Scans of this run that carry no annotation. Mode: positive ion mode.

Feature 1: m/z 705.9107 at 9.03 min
- 40-100%: 702.9053, 705.9142, 703.4078
- 10-40%: 703.9083, 159.0911, 388.1675, 703.3234, 299.1406, 316.1638, 574.2437, 437.1948
- 0-10%: 704.4073, 130.0848, 681.3989, 360.1702, 704.3229, 119.0847, 267.1714, 575.2532, 373.1635, 671.8972, 271.1399

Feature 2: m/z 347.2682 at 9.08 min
- 40-100%: 100.1103, 227.1751, 340.2611, 157.1369
- 10-40%: 326.2442, 290.7265, 283.7129, 210.1474, 185.1633, 287.2418, 135.0805, 142.0853, 109.1002, 129.1028, 345.1501, 162.0374, 199.1792, 188.0717, 293.0498, 143.0887, 159.0248, 318.2269

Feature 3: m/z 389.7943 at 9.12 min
- 40-100%: 220.1669, 114.0901, 142.0852, 132.1002, 149.0222, 326.2425, 213.1596
- 10-40%: 276.7090, 277.2114, 196.1341, 185.1664, 257.1976, 150.1271, 327.2450, 120.0781, 129.1018, 214.1644, 95.0845, 107.0856, 239.2180, 227.1749, 328.2459

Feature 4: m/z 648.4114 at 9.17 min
- 40-100%: 384.2489, 497.3327, 258.1451, 285.1788, 267.1714, 437.1924
- 10-40%: 356.2539, 385.2510, 119.0848, 116.0710, 253.1529, 646.3487, 214.1449, 356.2197, 268.1703, 554.3403, 187.1064, 286.1837, 412.2627, 542.3510, 370.2307, 585.3579

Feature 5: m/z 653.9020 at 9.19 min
- 40-100%: 356.2175, 328.2245, 119.0837, 455.2841, 469.3046, 342.2025, 384.2519, 437.1906, 239.1398, 267.1706, 653.9010
- 10-40%: 257.1488, 200.1296, 547.8355, 342.2351, 225.1242, 285.1824, 114.0562, 314.2062, 547.3333, 187.1080, 370.2300

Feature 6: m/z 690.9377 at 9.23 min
- 40-100%: 384.2487, 497.3320, 343.1982, 267.1702, 285.1810, 201.1233
- 10-40%: 610.4156, 385.2523, 456.2797, 356.2546, 498.3366, 584.3703, 370.2343, 670.4137, 143.1170, 214.1444, 196.1343, 584.8734, 690.9389, 340.2594
- 0-10%: 344.2006, 268.1745

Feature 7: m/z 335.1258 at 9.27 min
- 40-100%: 335.1262
- 0-10%: 232.0881, 129.1032, 150.1326, 105.0693, 207.0764, 146.0569, 178.9897, 168.0774, 177.0323, 242.2850, 201.1160, 106.0031, 257.2002, 296.9021, 116.0563, 188.1429, 131.0510, 105.0341, 185.1651, 119.0819, 275.2473

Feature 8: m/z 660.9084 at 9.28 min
- 40-100%: 370.2334, 469.3026, 253.1542, 342.2388
- 10-40%: 271.1653, 129.1018, 371.2369, 214.1441, 329.1814, 554.3430, 470.3050, 186.1487, 554.8444
- 0-10%: 187.1076, 356.2184, 660.9123, 442.2660, 196.1327, 343.2419, 651.9058, 256.1660, 324.2284

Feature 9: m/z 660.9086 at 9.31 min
- 40-100%: 370.2337, 469.3016, 356.2182
- 10-40%: 129.1014, 253.1544, 342.2385, 214.1434, 554.3415, 329.1823, 470.3045, 371.2369, 328.2224, 271.1650, 660.9113, 186.1485, 554.8438, 561.3512, 200.1283, 239.1388, 442.2675, 651.9052, 187.1078

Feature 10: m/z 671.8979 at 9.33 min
- 40-100%: 671.8990
- 10-40%: 356.2188, 370.2339, 326.2436, 129.1011, 469.3019, 200.1285, 328.2239, 439.3257, 565.3325, 172.1337, 214.1441, 342.2377, 572.3412, 239.1391, 253.1544, 357.2217, 186.1497, 572.8415, 628.8635, 662.8948
- 0-10%: 327.2474

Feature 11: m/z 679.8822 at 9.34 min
- 40-100%: 679.8835
- 0-10%: 326.2435, 661.8799, 657.8738, 648.8653, 658.3738, 356.2178, 660.8805, 629.3644, 370.2389, 661.3782, 469.3030, 342.2383, 649.3654, 340.2577, 628.8680, 671.8992, 670.8763, 350.2300, 672.4068, 196.1319, 639.8567

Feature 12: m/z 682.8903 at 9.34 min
- 40-100%: 679.8843, 682.8921, 680.3853
- 10-40%: 680.8873
- 0-10%: 326.2427, 681.3874, 657.8757, 671.8927, 340.2598, 370.2355, 356.2199, 672.8934

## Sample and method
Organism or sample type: Photorhabdus or Xenorhabdus
Instrument: impact
Preparation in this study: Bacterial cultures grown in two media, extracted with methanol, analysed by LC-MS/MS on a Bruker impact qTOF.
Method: Bruker impact qTOF LC-MS/MS
Material: bacterial culture extract
Extract: methanol
Dataset: PhotoXeno Thai screen
Repository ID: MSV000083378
